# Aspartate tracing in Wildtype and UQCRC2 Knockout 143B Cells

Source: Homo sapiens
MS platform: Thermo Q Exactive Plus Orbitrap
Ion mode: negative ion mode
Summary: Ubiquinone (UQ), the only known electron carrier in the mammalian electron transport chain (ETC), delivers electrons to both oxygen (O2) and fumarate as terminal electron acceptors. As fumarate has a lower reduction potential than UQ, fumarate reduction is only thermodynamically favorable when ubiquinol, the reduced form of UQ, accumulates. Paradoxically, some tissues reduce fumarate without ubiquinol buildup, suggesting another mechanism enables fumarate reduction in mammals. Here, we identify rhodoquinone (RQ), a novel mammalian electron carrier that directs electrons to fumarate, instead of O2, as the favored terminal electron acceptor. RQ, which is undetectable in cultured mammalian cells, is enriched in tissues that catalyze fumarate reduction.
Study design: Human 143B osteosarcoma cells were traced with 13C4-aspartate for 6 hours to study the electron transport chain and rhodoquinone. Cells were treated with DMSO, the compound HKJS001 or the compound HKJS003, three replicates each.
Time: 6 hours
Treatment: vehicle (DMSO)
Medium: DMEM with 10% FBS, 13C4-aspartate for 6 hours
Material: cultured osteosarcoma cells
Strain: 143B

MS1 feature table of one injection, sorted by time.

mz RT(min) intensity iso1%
173.056 6.04 4.6e4 -
265.057 6.04 3.5e4 -
297.070 6.04 3.0e4 -
145.061 6.04 2.9e4 -
319.076 6.04 2.8e4 -
139.039 6.04 2.8e4 -
99.924 6.04 2.8e4 -
414.108 6.04 2.5e4 -
164.107 6.04 2.4e4 -
173.045 6.04 2.3e4 -
166.086 6.04 2.3e4 -
107.035 6.06 1.8e5 -
392.126 6.06 6.1e4 20
121.051 6.06 4.2e4 -
118.040 6.06 4.1e4 -
185.056 6.06 3.9e4 -
105.044 6.06 3.7e4 -
127.050 6.06 3.0e4 -
195.102 6.06 2.6e4 -
197.081 6.06 2.5e4 -
208.097 6.06 2.3e4 -
126.018 6.09 6.0e4 -
201.076 6.09 2.9e4 -
82.040 6.09 2.8e4 -
177.091 6.09 2.7e4 -
140.034 6.09 2.5e4 -
157.116 6.11 8.6e4 -
108.020 6.11 5.1e4 -
199.072 6.11 3.9e4 -
237.134 6.11 3.0e4 -
102.063 6.11 2.6e4 -
152.071 6.14 3.3e4 -
97.064 6.14 2.8e4 -
161.008 6.14 2.7e4 -
105.054 6.14 2.6e4 -
201.149 6.14 2.6e4 -
256.093 6.16 1.9e5 -
203.067 6.16 6.6e4 -
125.899 6.16 4.7e4 -
235.953 6.16 2.5e4 -
231.023 6.19 1.3e5 4
168.027 6.19 8.2e4 -
315.081 6.19 8.1e4 15
104.034 6.19 7.3e4 -
84.044 6.19 6.5e4 -
357.133 6.19 6.5e4 -
245.971 6.19 3.3e4 -
127.896 6.19 2.9e4 -
111.080 6.19 2.6e4 -
79.956 6.19 2.5e4 -
198.113 6.19 2.4e4 -
208.020 6.21 3.0e4 -
133.086 6.21 2.7e4 -
109.028 6.21 2.3e4 -
335.089 6.21 3.8e4 -
144.029 6.23 4.1e4 -
320.011 6.23 3.2e4 -
150.066 6.23 3.1e4 -
88.003 6.23 3.0e4 -
70.028 6.23 2.9e4 -
257.097 6.23 2.7e4 -
173.045 6.23 2.7e4 -
149.055 6.23 2.7e4 -
137.034 6.26 1.3e5 -
114.935 6.26 5.1e4 -
125.898 6.26 4.5e4 -
134.035 6.26 2.7e4 -
272.018 6.26 2.6e4 -
162.066 6.26 2.5e4 -
122.035 6.26 2.5e4 -
116.933 6.26 2.4e4 -
157.116 6.28 7.0e4 -
130.040 6.28 4.3e4 -
133.051 6.28 3.0e4 -
148.051 6.28 2.9e4 -
136.050 6.28 2.8e4 -
197.081 6.28 2.5e4 -
180.957 6.31 4.1e4 -
119.034 6.31 3.9e4 -
99.007 6.31 3.6e4 -
105.018 6.31 3.2e4 -
134.959 6.31 3.0e4 -
79.956 6.31 2.9e4 -
132.867 6.33 5.2e4 -
192.102 6.33 4.8e4 -
108.020 6.33 4.6e4 -
274.104 6.33 3.4e4 -
142.094 6.33 2.5e4 -
141.018 6.33 2.3e4 -
157.116 6.36 7.6e4 -
105.935 6.36 6.9e4 -
189.039 6.36 5.8e4 -
355.098 6.36 5.8e4 13
124.990 6.36 5.7e4 -
293.114 6.36 3.4e4 -
312.011 6.36 3.3e4 -
153.055 6.36 3.1e4 -
184.097 6.36 3.1e4 -
168.910 6.36 3.0e4 -
152.071 6.36 2.6e4 -
